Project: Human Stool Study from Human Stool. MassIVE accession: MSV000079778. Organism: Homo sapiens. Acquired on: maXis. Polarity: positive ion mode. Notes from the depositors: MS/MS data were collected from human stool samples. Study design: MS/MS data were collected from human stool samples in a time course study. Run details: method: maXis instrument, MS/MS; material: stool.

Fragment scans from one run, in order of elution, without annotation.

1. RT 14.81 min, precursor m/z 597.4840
strong (>30%): 597.485
medium (5-30%): 301.215 319.259
weak (<5%): 302.215 321.245 595.367 595.497 303.229 317.252 320.267 319.219 327.225 264.268 595.410 151.145 328.318 149.129 164.150 145.067 207.184 282.283 302.168 283.265 311.301 210.197 341.122 271.199 388.744

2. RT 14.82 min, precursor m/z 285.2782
strong (>30%): 201.126 117.959 107.087 115.963 210.882 222.864 269.224 133.098 95.085 215.147 135.077 163.110 121.099 171.111 215.886 213.156 238.869 228.895 192.870 235.893 157.101 143.050 202.870 109.103 173.139 197.132 203.146 135.117

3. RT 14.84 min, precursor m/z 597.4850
strong (>30%): 597.483
medium (5-30%): 301.212 319.260
weak (<5%): 302.216 303.225 320.269 595.389 317.246 163.152 352.732 504.358 293.179 351.248 136.056 329.240 292.914 226.232 293.193 327.223 565.269 135.112 515.489 196.137 323.213 471.994 97.062 266.179 273.062

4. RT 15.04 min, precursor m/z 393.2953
strong (>30%): 149.023
medium (5-30%): 158.992 150.021 142.021 153.021 199.002 199.027 130.997 174.987 170.991 116.970 173.010 393.299 313.162 163.142 191.024 157.013 181.052 176.004 184.992 140.019 238.067 273.137 327.220 347.866 166.995 167.036 210.087

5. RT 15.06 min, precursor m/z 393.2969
strong (>30%): 149.023 174.987
medium (5-30%): 150.028 116.972 170.991 184.986 167.039 185.010 393.299 126.969 349.184 121.030 313.164 203.021 181.049 331.172 195.038 173.010 124.107 167.001 148.991 187.024 201.039 139.997 213.042 177.058 179.038 184.075

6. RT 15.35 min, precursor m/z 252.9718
strong (>30%): 115.963 117.960
medium (5-30%): 116.974 149.071 133.974 197.110 146.108 118.965 169.015 205.024 151.117 128.966 219.891 131.085 145.101 151.148 185.875 112.963 121.090 155.966 211.892 98.958 199.868 233.905 96.956 170.915 119.952 134.990

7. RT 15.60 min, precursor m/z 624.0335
strong (>30%): 622.030
medium (5-30%): 540.004 558.017 477.988 475.992
weak (<5%): 393.969

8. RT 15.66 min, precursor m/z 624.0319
strong (>30%): 622.030
medium (5-30%): 540.006 477.989
weak (<5%): 558.016 393.972 455.986 415.976 475.997

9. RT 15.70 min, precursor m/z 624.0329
strong (>30%): 622.029
medium (5-30%): 540.006 477.990 558.017
weak (<5%): 541.004 475.991 393.972 331.954

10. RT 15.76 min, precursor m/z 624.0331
strong (>30%): 622.030
medium (5-30%): 540.005 477.987 558.016
weak (<5%): 475.988 393.969 622.115

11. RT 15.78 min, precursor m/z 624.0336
strong (>30%): 622.028
medium (5-30%): 540.005 477.990
weak (<5%): 558.018 475.995 455.985 624.036 415.974 331.954

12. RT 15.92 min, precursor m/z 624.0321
strong (>30%): 622.030
medium (5-30%): 540.005
weak (<5%): 477.988 558.014 475.993

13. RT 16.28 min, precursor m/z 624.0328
strong (>30%): 622.030
medium (5-30%): 540.006 558.017 477.989
weak (<5%): 393.969 475.994 455.984 415.971

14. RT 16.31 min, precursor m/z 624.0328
strong (>30%): 622.029
medium (5-30%): 540.005 477.987
weak (<5%): 455.987 558.016 475.994 393.969 413.977

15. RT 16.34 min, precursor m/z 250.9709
strong (>30%): 115.959 133.970
medium (5-30%): 186.932 113.962 167.914 152.946 184.963 178.925 196.937 131.010 194.989 117.998 100.006 230.054 163.948 149.985 201.872 203.938 151.983 152.999 183.934 181.010 224.922 127.988 162.913 175.920 177.916 186.135

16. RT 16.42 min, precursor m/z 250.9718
strong (>30%): 115.959
medium (5-30%): 133.970 113.963 188.969 116.963 185.926 219.873 203.938 224.924 151.979 211.932 149.915 100.994 181.936 168.912 177.918 163.029 229.081 97.996 164.980 167.922 205.910 221.930 201.936
weak (<5%): 132.919 195.876 177.884 127.007

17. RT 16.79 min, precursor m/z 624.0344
strong (>30%): 622.029
medium (5-30%): 540.005 558.016 477.988
weak (<5%): 475.989 393.970 455.985 413.975 624.035

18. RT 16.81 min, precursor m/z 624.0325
strong (>30%): 622.029
medium (5-30%): 540.006 477.988 558.016
weak (<5%): 455.987 393.970 624.031 475.993 415.972

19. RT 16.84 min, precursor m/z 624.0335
strong (>30%): 622.029
medium (5-30%): 540.006 477.987 558.013
weak (<5%): 624.029 475.992 393.971

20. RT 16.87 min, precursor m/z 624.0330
strong (>30%): 622.029
medium (5-30%): 540.006 558.015 477.989
weak (<5%): 393.968 624.031 331.954

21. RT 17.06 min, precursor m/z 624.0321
strong (>30%): 622.030
medium (5-30%): 540.006 558.013 477.988
weak (<5%): 393.971 624.035 475.993

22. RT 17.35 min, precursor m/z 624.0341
strong (>30%): 622.030
medium (5-30%): 540.006 477.987
weak (<5%): 475.995 393.972 455.986 558.013 413.977

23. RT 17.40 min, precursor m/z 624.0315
strong (>30%): 622.029
medium (5-30%): 540.005 477.986 558.017
weak (<5%): 475.992 393.973 455.984 541.010 624.034 413.974

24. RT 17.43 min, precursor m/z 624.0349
strong (>30%): 622.029
medium (5-30%): 540.006 558.016 477.991
weak (<5%): 455.985 475.991 393.970 624.033 413.978

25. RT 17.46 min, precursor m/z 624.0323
strong (>30%): 622.030
medium (5-30%): 540.008 477.986 558.017
weak (<5%): 455.986 475.996 624.030

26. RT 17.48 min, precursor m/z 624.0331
strong (>30%): 622.030
medium (5-30%): 540.005 477.988 558.016 475.990 393.971
weak (<5%): 455.987 541.008 331.954

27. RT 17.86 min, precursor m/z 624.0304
strong (>30%): 622.029
medium (5-30%): 540.006 477.988
weak (<5%): 558.017 624.034 393.968 455.988 413.976 475.993 541.009

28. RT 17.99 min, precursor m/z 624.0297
strong (>30%): 622.030
medium (5-30%): 540.004 477.991 393.972 558.014
weak (<5%): 455.985 475.996 624.035

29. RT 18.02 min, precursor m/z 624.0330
strong (>30%): 622.030
medium (5-30%): 540.006 477.990
weak (<5%): 558.015 455.985 415.969 624.035 413.976

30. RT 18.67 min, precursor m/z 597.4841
strong (>30%): 597.483 321.240 301.140 327.228
medium (5-30%): 325.210 350.258 595.383 253.246 299.260 105.067 249.227 322.239 283.263 303.229 301.217 309.063 314.189 570.115 211.811 187.020 437.954 180.960 302.137 135.115 138.144 298.023 373.207 300.675

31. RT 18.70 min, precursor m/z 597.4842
strong (>30%): 597.482 327.228 301.141
medium (5-30%): 321.240 595.393 322.244 291.229 328.228 317.243 293.210 319.260 161.044 518.161 466.466 244.043 68.967 284.881 292.224 387.876 313.278 240.139 134.111 195.062 302.117 149.059 293.180 323.241 89.062

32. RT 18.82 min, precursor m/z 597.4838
strong (>30%): 597.486
medium (5-30%): 317.244 302.214 301.206 595.379 133.100
weak (<5%): 303.226 595.454 101.038 417.056 214.003 247.241 224.251 301.142 320.241 211.126 319.937 343.207 105.069 145.105 265.160 283.259 558.066 374.225 595.192 135.110 189.070 352.269

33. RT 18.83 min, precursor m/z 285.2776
strong (>30%): 161.092 177.163 135.114 233.894 159.121 192.869 201.123 133.103 228.895 157.098 147.113 202.871 210.886 215.886 211.880 187.109 143.085 163.112 235.902 231.171 121.099 220.864 171.118 204.864 258.883 95.091 163.148 241.191

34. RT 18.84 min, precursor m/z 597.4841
strong (>30%): 597.484
medium (5-30%): 301.214 317.246 327.233 318.244
weak (<5%): 142.947 595.381 243.093 553.221 166.926 277.239 301.992 519.188 293.193 294.321 344.040 553.273 301.150 266.853 293.326 563.295 463.255 582.468 97.103 147.083 156.073 319.261 287.237

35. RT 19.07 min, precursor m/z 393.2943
strong (>30%): 149.023
medium (5-30%): 150.029 156.976 170.995 174.988 184.984 314.178 173.011 242.080 331.176 313.168 167.036 213.018 157.015 206.116 158.993 116.974 143.999 279.086 189.009 168.001 149.094 191.021 138.977 175.138 179.114 163.074 355.853

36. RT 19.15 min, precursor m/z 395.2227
strong (>30%): 174.989 189.006 158.995 185.009 173.010 176.985 170.995 313.166 181.052 199.024 184.984
medium (5-30%): 191.001 331.175 153.022 177.001 167.036 130.999 187.005 203.024 191.017 145.015 155.038 195.066 157.013 209.084 143.000 115.963 155.004

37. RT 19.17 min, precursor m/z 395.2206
strong (>30%): 174.990 158.994 189.005 170.995 313.163 185.009 173.011 191.002 181.051 177.003 143.001 331.175 184.987 156.981 116.972
medium (5-30%): 145.015 203.023 157.017 187.023 160.987 130.998 213.042 195.070 118.971 199.024 198.999 140.000 176.988

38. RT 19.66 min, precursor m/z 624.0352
strong (>30%): 622.028
medium (5-30%): 540.005 558.016
weak (<5%): 477.987 393.969 455.985 624.029

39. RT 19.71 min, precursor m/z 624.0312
strong (>30%): 622.029
medium (5-30%): 540.004 477.990 558.015
weak (<5%): 475.994 455.989 393.973 415.976 541.009 413.977

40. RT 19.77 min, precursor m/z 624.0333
strong (>30%): 622.030
medium (5-30%): 540.007 477.987 558.017
weak (<5%): 393.973 475.994 455.988

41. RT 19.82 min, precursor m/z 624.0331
strong (>30%): 622.029
medium (5-30%): 540.005 477.989
weak (<5%): 558.014 393.967 475.992 415.973

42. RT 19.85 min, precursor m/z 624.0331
strong (>30%): 622.030
medium (5-30%): 540.005 477.989 558.015
weak (<5%): 475.995 393.972 415.974 624.033

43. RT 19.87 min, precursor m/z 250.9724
strong (>30%): 115.959 97.991
medium (5-30%): 117.959 133.971 132.975 116.960 175.027 137.002 147.105 203.943 134.068 206.976 151.934 155.986 166.918 214.100 188.876 233.185 208.939 187.926 200.200 210.915 222.967 113.965 152.946 172.864 117.915 134.971

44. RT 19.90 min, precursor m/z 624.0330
strong (>30%): 622.030
medium (5-30%): 540.005 393.969 477.988
weak (<5%): 558.016 475.991 624.032

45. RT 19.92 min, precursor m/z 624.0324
strong (>30%): 622.028
medium (5-30%): 540.005 477.990 475.994 558.015
weak (<5%): 624.032 393.971 455.988

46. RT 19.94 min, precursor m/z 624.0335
strong (>30%): 622.030
medium (5-30%): 540.004 477.987 393.970
weak (<5%): 558.016 475.993 455.987 541.009 415.972

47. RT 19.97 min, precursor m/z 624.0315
strong (>30%): 622.030
medium (5-30%): 540.007 477.989 558.014
weak (<5%): 475.993 393.970 455.987 624.033
